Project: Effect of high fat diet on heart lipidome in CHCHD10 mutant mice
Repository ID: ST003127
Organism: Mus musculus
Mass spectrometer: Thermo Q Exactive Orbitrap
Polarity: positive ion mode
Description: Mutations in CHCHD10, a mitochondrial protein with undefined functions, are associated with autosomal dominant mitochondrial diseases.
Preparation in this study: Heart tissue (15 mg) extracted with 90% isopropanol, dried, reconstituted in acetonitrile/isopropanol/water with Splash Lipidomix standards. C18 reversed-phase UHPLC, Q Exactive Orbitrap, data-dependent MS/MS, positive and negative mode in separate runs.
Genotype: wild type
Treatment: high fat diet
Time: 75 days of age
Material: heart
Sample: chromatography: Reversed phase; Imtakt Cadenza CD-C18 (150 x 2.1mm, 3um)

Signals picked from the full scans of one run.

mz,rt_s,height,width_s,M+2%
889.767,1389,4.8e6,13,-
912.763,1389,2.4e6,26,-
271.241,1389,1.2e6,9,-
328.307,1389,1.1e6,6,-
496.350,1389,9.9e5,9,-
762.660,1390,4.9e6,12,-
750.559,1390,1.0e6,4,-
938.779,1391,2.5e6,8,-
964.792,1391,1.4e6,11,-
967.756,1391,1.1e6,8,-
383.330,1391,5.2e5,9,-
1082.848,1391,4.1e5,6,-
648.737,1393,5.5e6,9,13
890.722,1393,3.2e6,15,-
940.738,1393,1.0e6,5,-
1189.761,1393,8.3e5,9,-
811.721,1393,7.7e5,4,-
647.458,1393,7.2e5,14,-
824.732,1393,5.4e5,10,-
604.602,1393,5.2e5,5,-
653.547,1393,5.1e5,8,-
815.695,1394,2.7e6,12,-
635.540,1394,9.6e5,13,-
579.525,1394,9.5e5,19,-
1187.749,1394,7.1e5,10,-
339.289,1394,6.6e5,17,-
950.733,1394,5.8e5,5,-
760.641,1394,4.8e5,18,-
651.647,1394,4.8e5,11,-
624.506,1394,4.5e5,11,-
710.665,1395,5.9e5,8,-
772.274,1395,4.6e5,7,-
636.628,1395,4.0e5,14,-
648.628,1395,3.7e5,7,-
992.769,1396,5.5e6,8,-
864.706,1396,3.8e6,12,-
838.690,1396,2.7e6,9,-
940.795,1396,2.5e6,15,-
891.725,1396,1.7e6,15,-
724.716,1396,1.3e6,11,-
385.273,1396,8.3e5,11,-
631.562,1396,7.6e5,19,-
904.737,1396,5.8e5,7,-
642.602,1396,4.7e5,13,-
398.435,1396,4.5e5,7,-
1069.349,1396,4.1e5,16,-
750.660,1396,3.8e5,13,-
680.479,1396,3.6e5,11,-
908.767,1396,3.3e5,18,-
838.747,1397,6.7e6,10,14
1032.834,1397,6.3e6,10,29
738.659,1397,3.2e6,12,-
712.644,1397,2.3e6,10,10
843.711,1397,1.6e6,8,-
1018.782,1397,1.3e6,10,-
794.645,1397,1.1e6,12,-
997.866,1397,9.2e5,8,29
956.802,1397,8.0e5,8,-
878.723,1397,7.8e5,11,-
522.560,1397,7.6e5,5,-
802.690,1397,7.4e5,10,-
1023.882,1397,7.2e5,8,33
894.808,1397,6.9e5,8,-
834.716,1397,5.2e5,8,-
638.570,1397,4.5e5,8,-
607.564,1397,4.4e5,14,-
639.574,1397,3.6e5,16,-
744.591,1397,3.1e5,10,-
698.254,1397,3.1e5,11,-
916.738,1399,2.8e6,15,-
338.341,1399,7.8e5,28,-
680.691,1399,7.6e5,8,-
769.556,1399,7.1e5,16,-
982.819,1399,7.0e5,11,-
794.567,1399,6.6e5,16,-
776.674,1399,5.8e5,12,-
860.731,1399,5.4e5,10,-
974.871,1399,5.3e5,11,-
899.766,1399,5.1e5,11,-
551.503,1399,4.3e5,23,-
920.311,1399,3.3e5,12,102
870.695,1400,2.0e6,7,22
802.764,1400,4.5e5,12,-
526.431,1400,3.0e5,22,-
633.636,1400,3.0e5,8,-
1008.834,1401,3.6e6,11,-
810.599,1401,3.2e6,19,-
788.616,1401,2.2e6,17,-
1070.849,1401,1.6e6,11,-
920.822,1401,8.4e5,18,-
734.568,1401,5.2e5,16,-
634.540,1401,4.8e5,21,-
750.696,1401,4.6e5,10,-
793.614,1401,4.4e5,6,-
960.857,1401,4.1e5,13,-
948.854,1401,3.7e5,10,-
636.555,1401,3.7e5,18,-
738.058,1401,3.6e5,16,-
637.556,1401,3.4e5,11,-
415.211,1401,3.1e5,19,-
